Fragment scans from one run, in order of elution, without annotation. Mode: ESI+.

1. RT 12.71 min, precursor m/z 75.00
51.0224=3
52.9989=4
53.0365=4
54.0058=4
55.0534=6
56.9657=2
58.0613=2
59.0496=100
60.0476=14
61.0385=21
61.0836=2
69.0428=14
70.0662=6

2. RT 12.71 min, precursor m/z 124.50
58.0652=38
59.0490=33
59.0735=10
65.0385=15
70.0639=8
77.0367=8
91.0554=9
100.0790=10
106.0650=8
108.0775=9
118.0860=100
120.0816=8
121.0287=22
121.0897=8

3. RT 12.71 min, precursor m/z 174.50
55.0528=29
117.0653=28
120.0790=26
130.0750=32
133.0616=32
145.0617=31
149.0228=100
150.0273=29
162.1064=26
163.0405=42
163.1295=47
164.1416=26
170.0989=69
172.1137=33

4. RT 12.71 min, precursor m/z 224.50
91.0558=16
119.0842=16
129.0709=19
149.0238=100
159.0683=27
163.0774=29
177.0575=20
195.1335=16
205.1592=71
207.1706=18
209.1515=18
214.0866=23
219.1746=46
220.1834=34

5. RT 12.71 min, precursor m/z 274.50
57.0693=2
121.0268=3
137.1310=2
149.0227=100
150.0258=12
181.0867=3
185.0797=4
187.1103=2
201.0463=2
205.0874=3
219.1727=12
237.1459=4
257.1517=3
270.2804=2

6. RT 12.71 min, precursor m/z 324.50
119.0854=9
121.0639=10
159.1157=9
185.1328=10
187.1102=11
229.1547=11
269.1878=100
270.1894=13
293.1862=11
301.2115=15
302.2184=13
311.1947=11
315.1926=26
320.2916=15

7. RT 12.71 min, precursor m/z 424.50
185.1254=7
209.1324=8
227.1454=7
319.2391=18
337.2531=43
338.2549=13
369.2375=9
405.2640=15
406.2708=6
409.2013=50
410.1950=16
412.2845=100
413.2880=39
414.2953=11

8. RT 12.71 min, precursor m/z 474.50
255.2112=17
301.2182=28
319.2402=20
337.2518=35
338.2563=13
412.2857=100
413.2856=37
426.3017=30
430.2980=60
431.2984=21
444.3153=15
448.3072=26
466.3165=50
467.3228=19

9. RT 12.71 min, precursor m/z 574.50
221.0824=28
355.2621=51
373.2724=67
391.2865=100
392.2894=36
551.2266=31
552.2108=29
555.1951=57
556.2379=65
557.2289=65
562.2119=42
567.2863=47
568.3103=53
571.1772=72

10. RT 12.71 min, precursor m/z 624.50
221.0846=26
267.0001=22
281.0493=20
355.0677=85
356.0700=36
357.0696=21
542.2299=32
605.2725=55
606.2601=39
607.2716=27
610.1827=100
611.1819=84
612.1747=40
613.1871=22

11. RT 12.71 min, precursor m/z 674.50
341.0171=56
342.0149=44
429.0921=83
542.2398=100
653.1520=56
657.2313=84
658.2377=49
662.4670=66
665.3184=73
667.3447=97
668.3691=61
669.3772=47
670.2776=52
670.3840=66

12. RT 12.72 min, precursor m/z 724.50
371.1590=100
542.2324=37
571.1704=53
701.3969=59
702.3777=44
703.3694=63
703.5880=79
706.4949=81
708.3192=39
709.2957=64
716.3490=49
719.2269=52
719.3608=44
722.4790=52

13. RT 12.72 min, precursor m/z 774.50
120.0798=36
284.1340=41
542.2429=41
751.4691=36
758.2362=89
759.2307=100
760.2049=53
766.4711=58
767.4329=47
767.5677=38
768.5188=49
771.4489=64
772.4639=43
772.9307=34

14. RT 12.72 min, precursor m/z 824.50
86.0944=40
159.0883=41
504.2786=41
766.4417=49
801.4576=100
805.6060=37
808.4628=44
809.0922=44
809.4285=41
811.2808=50
813.2613=42
815.4615=47
816.4861=36
821.7527=41

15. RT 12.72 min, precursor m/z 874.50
159.0903=39
851.7567=41
854.3541=43
854.4390=43
855.4099=40
857.7495=48
859.5080=100
860.4533=45
862.5348=45
863.1137=45
864.0036=41
866.5002=48
870.5372=45
872.4600=62

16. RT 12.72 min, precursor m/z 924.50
204.0889=65
274.0955=72
906.2505=73
907.8814=53
908.0749=55
909.2292=100
909.5515=51
909.8982=59
910.6490=57
911.5535=49
912.0783=55
912.5033=57
913.2369=49
913.3549=82

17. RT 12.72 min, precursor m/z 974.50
204.0861=56
274.0931=100
292.1036=50
488.2980=46
504.2713=63
951.4636=50
953.6010=44
965.9557=41
968.5206=45
969.5852=73
970.6287=43
971.4920=45
972.1408=41
972.2723=51

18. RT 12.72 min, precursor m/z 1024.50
274.0928=61
1000.7722=52
1003.8584=42
1008.0436=39
1008.4041=46
1008.8806=42
1009.1614=41
1009.5169=44
1010.3140=53
1010.5778=100
1011.2983=47
1011.4727=37
1017.9789=40
1021.0580=44

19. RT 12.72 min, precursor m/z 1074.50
204.0846=79
274.0919=100
292.1053=85
366.1427=67
657.2343=55
1052.6429=58
1053.2633=76
1058.0121=88
1060.7682=84
1063.2600=56
1065.7734=65
1066.0182=75
1066.2809=78
1069.4641=68

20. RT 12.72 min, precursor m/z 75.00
51.0211=2
53.0027=15
58.0357=11
58.0629=4
59.0499=100
60.0506=7
60.0828=3
61.0303=7
67.0534=10
68.0485=2
69.0491=7
70.0628=4
72.0818=8

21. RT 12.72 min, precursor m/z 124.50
58.0656=65
59.0499=52
59.0727=25
61.0360=24
65.0397=31
72.0810=16
73.0665=27
78.0336=19
92.0550=20
93.0647=17
108.0794=18
115.0769=17
118.0871=100
119.0610=16

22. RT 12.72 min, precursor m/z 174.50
77.0387=35
81.0716=38
103.0511=39
105.0344=31
105.0721=32
115.0545=45
130.0766=39
135.0453=49
142.9906=33
145.0634=43
149.0250=100
152.1437=42
163.0419=83
170.0955=38

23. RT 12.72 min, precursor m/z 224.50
129.0670=34
131.0853=26
145.0991=26
149.0231=100
159.0663=33
163.0713=25
171.1052=33
195.1397=36
203.0628=36
205.1586=73
206.1595=33
217.1080=29
219.1821=28
220.1854=30

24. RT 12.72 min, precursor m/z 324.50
112.8976=10
119.0860=14
173.0961=12
187.1137=11
195.1157=10
199.1175=13
251.1838=10
267.1789=11
269.1899=100
270.1922=15
293.1879=16
301.2261=10
315.1958=24
320.2936=12

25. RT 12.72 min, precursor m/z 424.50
185.1229=14
209.1316=15
211.1477=9
227.1408=12
319.2381=25
337.2520=52
338.2548=14
369.2411=12
405.2628=15
409.1983=57
410.1988=10
412.2841=100
413.2855=31
414.2939=10

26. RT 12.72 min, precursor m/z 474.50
255.2068=21
301.2145=26
319.2403=21
337.2514=38
412.2836=100
413.2865=32
426.2990=28
430.2935=57
431.2971=20
448.3021=29
449.3011=13
462.3194=13
466.3160=53
467.3171=18

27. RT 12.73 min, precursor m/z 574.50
373.2707=48
391.2898=100
392.2862=33
413.2694=23
526.2598=37
542.2295=22
554.3604=25
556.2477=33
557.2477=49
562.3126=24
563.2144=23
569.2823=38
570.2666=30
571.1733=55

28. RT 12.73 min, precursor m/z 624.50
221.0816=13
281.0526=11
355.0677=52
356.0706=16
357.0650=15
542.2458=17
605.2750=24
606.2775=13
609.2281=10
610.1863=100
611.1844=60
612.1781=52
613.1849=13
615.3063=10

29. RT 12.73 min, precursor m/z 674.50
341.0207=54
355.0654=51
355.1886=38
429.0958=100
430.0922=37
542.2285=56
654.3969=33
655.3293=33
657.2307=45
659.2545=49
662.3068=45
664.1931=37
664.4149=29
670.3673=50

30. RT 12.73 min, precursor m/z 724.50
133.0867=51
184.0696=82
371.1574=100
409.2013=46
571.1657=60
700.3818=50
701.3704=57
703.2047=53
703.3300=57
706.4892=84
713.3275=60
717.3084=81
719.2462=51
721.3990=47

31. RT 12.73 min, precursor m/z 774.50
466.3136=51
503.1090=46
526.2506=67
698.3483=51
701.3763=46
751.4544=53
755.3694=54
758.2273=100
758.3224=48
759.1966=86
760.2087=54
763.4193=65
769.3976=92
771.4474=84

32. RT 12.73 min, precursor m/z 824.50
159.0942=39
542.2209=58
600.2995=36
745.8837=38
792.4360=39
801.3298=45
803.4113=41
804.4001=71
806.4274=46
808.4324=41
812.5478=41
813.4688=52
815.4813=100
817.4586=44

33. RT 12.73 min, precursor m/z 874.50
600.3073=60
839.5358=82
851.8594=68
853.4930=59
853.9711=78
854.3733=100
855.2205=66
855.7450=64
856.7503=61
858.1942=69
859.5003=98
859.9889=59
864.4777=64
864.6169=59

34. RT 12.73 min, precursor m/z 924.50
274.0945=100
292.1095=84
863.9692=80
903.5132=100
904.5331=89
906.4717=79
910.5688=97
910.6924=68
912.5244=74
914.5294=68
914.7311=71
918.2612=74
918.5543=90
922.2788=79

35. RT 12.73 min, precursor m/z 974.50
274.0916=98
292.1007=55
366.1389=76
504.2656=58
657.2413=55
947.4751=57
955.4841=74
956.1408=54
969.5810=70
970.5938=100
970.7223=77
971.6987=87
972.0659=69
972.8610=62

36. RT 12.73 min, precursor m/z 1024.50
1000.7867=60
1005.1190=60
1006.6855=52
1006.8481=57
1007.2112=85
1008.0281=88
1009.4548=62
1009.7418=69
1010.5167=57
1010.7722=87
1011.0290=100
1019.5128=58
1020.5328=71
1021.5544=61

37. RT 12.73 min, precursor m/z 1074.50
274.0884=66
1051.5896=65
1052.4338=59
1058.7488=65
1059.4100=71
1061.0292=76
1065.5258=68
1065.6362=64
1065.7634=68
1066.0251=62
1069.5364=75
1070.5146=58
1071.2717=100
1071.4243=76

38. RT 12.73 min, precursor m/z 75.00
50.0137=5
51.0241=4
53.0005=17
55.0535=11
56.0465=5
59.0475=100
60.0462=2
60.0802=4
61.0348=12
69.0422=13
70.0622=4

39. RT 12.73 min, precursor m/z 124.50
58.0653=59
59.0509=46
61.0275=12
65.0395=27
72.0820=22
73.0651=12
77.0388=13
80.0489=15
107.0800=13
108.0819=14
114.0918=23
116.0661=17
118.0882=100
121.0264=13

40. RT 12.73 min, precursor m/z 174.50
84.9599=46
112.8943=29
117.0710=38
128.0620=49
130.0659=41
133.1002=50
135.0411=46
142.0681=38
149.0218=100
161.0965=38
163.0668=40
170.0935=53
171.1430=31
172.1090=42

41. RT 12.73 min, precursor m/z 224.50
73.0637=24
77.0377=34
93.0666=32
105.0321=35
109.0993=26
145.0992=23
149.0220=100
159.0645=30
163.0733=22
165.0572=24
173.0804=31
205.1586=75
219.1731=26
220.1814=26

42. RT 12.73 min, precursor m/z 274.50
121.0268=5
149.0216=100
150.0247=11
163.0744=7
181.0879=4
187.1119=6
205.0831=6
219.1710=15
237.1472=3
239.1401=5
252.1875=4
255.2154=4
257.1574=3
270.2753=4

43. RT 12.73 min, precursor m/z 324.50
109.0993=13
112.8928=11
123.0759=10
147.0800=12
175.1143=10
187.1091=18
195.1150=10
251.1793=17
269.1899=100
270.1913=14
311.2032=11
315.1929=30
317.2205=15
320.2997=12

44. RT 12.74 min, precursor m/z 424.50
185.1175=41
213.1615=10
295.1054=10
297.2408=10
319.2408=24
337.2528=39
355.2717=11
405.2622=20
409.1413=10
409.1988=82
410.1983=18
412.2857=100
413.2836=32
414.2903=13

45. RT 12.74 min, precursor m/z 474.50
255.2082=19
301.2142=29
319.2403=20
337.2524=50
338.2542=14
412.2852=100
413.2863=35
426.2969=23
430.2954=54
431.2970=20
448.3045=25
462.3181=16
466.3164=53
467.3176=13

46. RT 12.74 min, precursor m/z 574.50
355.2592=36
371.1272=21
373.2844=31
374.2767=26
391.2828=100
551.2606=26
553.2417=38
555.2653=34
556.2460=29
557.2395=27
561.2808=27
565.3145=23
567.3010=37
571.1719=44

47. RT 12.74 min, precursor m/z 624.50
221.0835=19
355.0761=60
356.0736=19
357.0724=22
429.2387=15
542.2228=19
605.2774=65
606.2728=20
610.1839=100
611.1862=68
611.3089=26
612.1874=29
613.1912=17
615.3276=23

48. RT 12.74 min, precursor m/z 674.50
341.0241=45
355.0784=34
355.1875=56
366.1407=30
429.0930=100
430.0963=34
542.2231=69
543.2419=32
650.4435=31
657.3794=42
662.4501=43
664.4238=46
667.3286=60
670.3851=49

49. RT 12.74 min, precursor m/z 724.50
184.0718=70
371.1593=100
674.1296=55
701.3658=84
703.2401=53
703.3558=56
706.4750=56
707.2838=84
707.5021=42
708.4394=84
712.4263=56
713.3426=49
715.3581=53
719.3800=67

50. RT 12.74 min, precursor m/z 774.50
543.2396=44
660.4366=35
696.3885=45
755.3790=48
758.2147=76
759.2242=100
760.1968=52
761.1998=62
764.2954=33
764.7405=43
766.5185=38
769.4537=33
771.4341=82
772.4276=38

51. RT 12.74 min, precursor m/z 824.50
628.3722=44
805.4449=48
805.6033=42
806.3859=70
808.6956=50
809.8419=50
811.6581=66
813.7637=58
815.4714=56
816.1745=58
816.4893=57
817.4490=100
820.4041=46
821.5028=46

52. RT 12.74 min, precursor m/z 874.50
763.4109=64
851.6150=63
851.7921=73
853.5611=63
854.4298=100
856.7782=75
857.3577=68
858.3420=68
859.4143=63
859.4924=100
860.4904=71
862.1603=92
868.9028=71
869.9902=74

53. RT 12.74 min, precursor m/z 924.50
274.0913=83
831.3150=59
887.5153=64
903.5336=60
908.6014=71
909.4093=100
910.4086=63
910.8199=60
912.0018=77
913.1913=67
913.3524=87
913.9134=62
914.7195=64
915.9197=89

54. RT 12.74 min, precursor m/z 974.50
204.0860=60
274.0928=100
292.1019=48
366.1385=49
454.1710=45
504.2792=59
657.2248=55
952.0259=47
963.9175=42
964.4141=44
969.1265=47
970.6317=47
971.0591=47
972.0183=92

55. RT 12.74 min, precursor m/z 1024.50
1000.5250=46
1000.7863=84
1001.2814=47
1001.5377=49
1002.2238=52
1008.2342=57
1009.5231=57
1010.5245=95
1010.7938=100
1011.0357=71
1011.2756=85
1011.5433=46
1015.6074=56
1020.0116=51

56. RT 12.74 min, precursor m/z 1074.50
204.0846=73
1050.5122=93
1050.6379=69
1050.8967=67
1051.1388=73
1051.2694=71
1051.5509=97
1054.8702=91
1055.0942=89
1058.0094=67
1065.6416=67
1065.7716=94
1066.0199=86
1068.5413=100

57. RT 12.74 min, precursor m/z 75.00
51.0215=3
53.0040=6
53.0380=6
55.0556=5
56.0504=3
58.8719=5
59.0490=100
60.0491=10
60.0803=3
61.0280=9
61.0432=4
69.0442=15
70.0665=4
73.0629=8

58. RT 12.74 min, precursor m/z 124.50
58.0655=100
59.0489=61
59.0719=28
65.0387=36
70.0670=19
73.0630=20
78.0323=19
84.9611=21
91.0555=24
93.0575=23
109.0103=24
114.0920=24
118.0847=78
122.0864=23

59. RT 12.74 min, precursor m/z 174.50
57.0352=53
81.0716=52
93.0703=79
107.0497=59
117.0583=53
128.0590=51
131.0802=65
135.0460=83
149.0229=100
150.0256=58
156.0785=58
159.0763=59
165.0691=76
170.0976=96

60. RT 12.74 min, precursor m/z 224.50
91.0551=22
93.0712=24
145.1002=22
149.0230=100
163.0746=34
165.0552=27
177.0518=26
195.1369=29
205.1592=49
207.1551=30
217.1046=24
217.1861=24
219.1751=22
220.1816=29

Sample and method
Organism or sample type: Homo sapiens
Acquired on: TripleTOF 5600+
Clinical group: NASH without carcinoma
Method: SWATH positive mode
Material: serum
Study: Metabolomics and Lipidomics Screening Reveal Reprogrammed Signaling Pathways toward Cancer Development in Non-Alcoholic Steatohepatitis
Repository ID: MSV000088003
